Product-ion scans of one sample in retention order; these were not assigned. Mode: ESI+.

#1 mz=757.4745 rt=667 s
VS >60%: 757.4702
M 5-25%: 226.9496	216.9238	218.9193
W <5%: 641.5080	687.5322

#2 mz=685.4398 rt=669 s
VS >60%: 685.4338	615.4935
S 25-60%: 616.4947
M 5-25%: 216.9221	226.9502	617.5019	90.9744

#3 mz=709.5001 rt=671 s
VS >60%: 641.5120
S 25-60%: 642.5110
M 5-25%: 200.9515	707.1732	158.9628	643.5215	707.5060

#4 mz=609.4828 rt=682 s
VS >60%: 327.2269
S 25-60%: 609.4836
M 5-25%: 328.2298

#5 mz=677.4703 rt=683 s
VS >60%: 609.4838	327.2271
S 25-60%: 610.4879
M 5-25%: 328.2308	611.4890
W <5%: 612.4987

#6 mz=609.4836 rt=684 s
VS >60%: 327.2270
S 25-60%: 609.4838
M 5-25%: 328.2297
W <5%: 329.2318

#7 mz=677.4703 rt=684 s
VS >60%: 609.4838	327.2270
S 25-60%: 610.4874
M 5-25%: 328.2303	611.4877

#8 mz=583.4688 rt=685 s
VS >60%: 581.3655
S 25-60%: 327.2274
M 5-25%: 583.4653	301.2103	328.2260
W <5%: 302.2189

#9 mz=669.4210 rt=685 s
VS >60%: 669.4198
S 25-60%: 327.2271	609.4824
M 5-25%: 610.4899	328.2323
W <5%: 158.9623	226.9488	90.9779	611.5014	465.0202

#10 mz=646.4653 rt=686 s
VS >60%: 327.2260	609.4846
S 25-60%: 610.4881
M 5-25%: 328.2301	587.4973	588.5020	158.9654	386.2115	611.4863	226.9512	90.9772

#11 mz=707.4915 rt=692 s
VS >60%: 707.4885
M 5-25%: 643.5294	90.9777	158.9671

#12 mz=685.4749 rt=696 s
VS >60%: 685.4709
M 5-25%: 216.9216	158.9623	625.4086	626.4050	343.2226

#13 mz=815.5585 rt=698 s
VS >60%: 815.5566
M 5-25%: 226.9508
W <5%: 90.9775	362.9366

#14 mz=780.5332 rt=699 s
VS >60%: 780.5388
M 5-25%: 226.9489
W <5%: 713.4493	643.5388	714.4478

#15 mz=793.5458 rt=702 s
VS >60%: 793.5436
M 5-25%: 759.0280
W <5%: 713.4443	226.9555

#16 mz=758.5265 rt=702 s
VS >60%: 758.5259
W <5%: 158.9623	216.9234	625.3920	643.5239

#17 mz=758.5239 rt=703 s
VS >60%: 758.5228
W <5%: 226.9525	233.1952	216.9263	90.9765

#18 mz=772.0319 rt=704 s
VS >60%: 772.0321
M 5-25%: 226.9512	158.9627
W <5%: 644.5273	581.3701	643.5186	362.9383

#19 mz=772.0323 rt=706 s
VS >60%: 772.0334
M 5-25%: 226.9511	736.5110	362.9239
W <5%: 216.9192	737.5095

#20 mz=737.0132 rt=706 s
VS >60%: 737.0156
M 5-25%: 226.9487	669.4185
W <5%: 670.4196	625.4058

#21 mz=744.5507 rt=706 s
VS >60%: 744.5507
S 25-60%: 460.2803
M 5-25%: 461.2804	226.9540
W <5%: 216.9210	306.8961

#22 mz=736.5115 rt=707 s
VS >60%: 736.5126
M 5-25%: 226.9496
W <5%: 669.4202	670.4239	158.9645	233.1910	170.0288

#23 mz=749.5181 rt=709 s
VS >60%: 749.5160
M 5-25%: 226.9515
W <5%: 714.4976	216.9259	715.4849	715.0060	158.9650

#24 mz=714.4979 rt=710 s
VS >60%: 714.4984
W <5%: 216.9195	233.1924	431.3649	226.9489	625.3945	626.4000	651.5193	686.1581	669.4167

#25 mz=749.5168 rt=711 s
VS >60%: 749.5159
M 5-25%: 226.9523	715.0062	158.9617	711.3889
W <5%: 327.2246	714.4982

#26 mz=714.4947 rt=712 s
VS >60%: 714.4940
M 5-25%: 226.9526
W <5%: 158.9647	651.5342

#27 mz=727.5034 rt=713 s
VS >60%: 727.5056
M 5-25%: 685.4344	226.9524
W <5%: 686.4304	158.9640	216.9200	670.4213

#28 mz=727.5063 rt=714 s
VS >60%: 727.5036
M 5-25%: 685.4373	686.4517	226.9504	301.2089
W <5%: 216.9183	685.3776

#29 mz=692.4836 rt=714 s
VS >60%: 692.4842
W <5%: 690.6164	90.9754	625.5129	158.9617	625.3892	626.5134	627.5285

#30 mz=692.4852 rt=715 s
VS >60%: 692.4827
M 5-25%: 625.3964	625.5099
W <5%: 226.9501	669.4172

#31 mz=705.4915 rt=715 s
VS >60%: 705.4906
M 5-25%: 226.9489
W <5%: 216.9329

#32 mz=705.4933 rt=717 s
VS >60%: 705.4924
M 5-25%: 226.9497	158.9652
W <5%: 301.2126	659.4992	216.9232	581.3690

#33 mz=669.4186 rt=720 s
VS >60%: 669.4203
M 5-25%: 226.9522	158.9633
W <5%: 90.9740	216.9216	581.3625	294.9408	362.9301

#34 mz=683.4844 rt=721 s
VS >60%: 683.4799
M 5-25%: 403.2572	327.2284	226.9528	216.9203	158.9637	626.3884	328.2327

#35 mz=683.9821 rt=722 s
VS >60%: 683.9821
S 25-60%: 327.2293
M 5-25%: 216.9238	403.2619	226.9505	328.2323	158.9645	218.9192
W <5%: 80.9481

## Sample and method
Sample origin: Homo sapiens
Acquired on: maXis
Study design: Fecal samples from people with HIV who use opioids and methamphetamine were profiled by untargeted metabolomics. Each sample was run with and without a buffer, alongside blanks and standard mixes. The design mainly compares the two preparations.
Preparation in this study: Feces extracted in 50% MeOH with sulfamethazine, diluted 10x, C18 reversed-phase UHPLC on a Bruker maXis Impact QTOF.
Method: C18 RP-UHPLC, Bruker maXis Impact
Treatment: no buffer
Extract: 50% methanol
Material: feces
Clinical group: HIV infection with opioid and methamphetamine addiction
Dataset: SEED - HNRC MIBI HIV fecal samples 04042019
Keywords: CMI, SEED, HIV, fecal, Human
Accession: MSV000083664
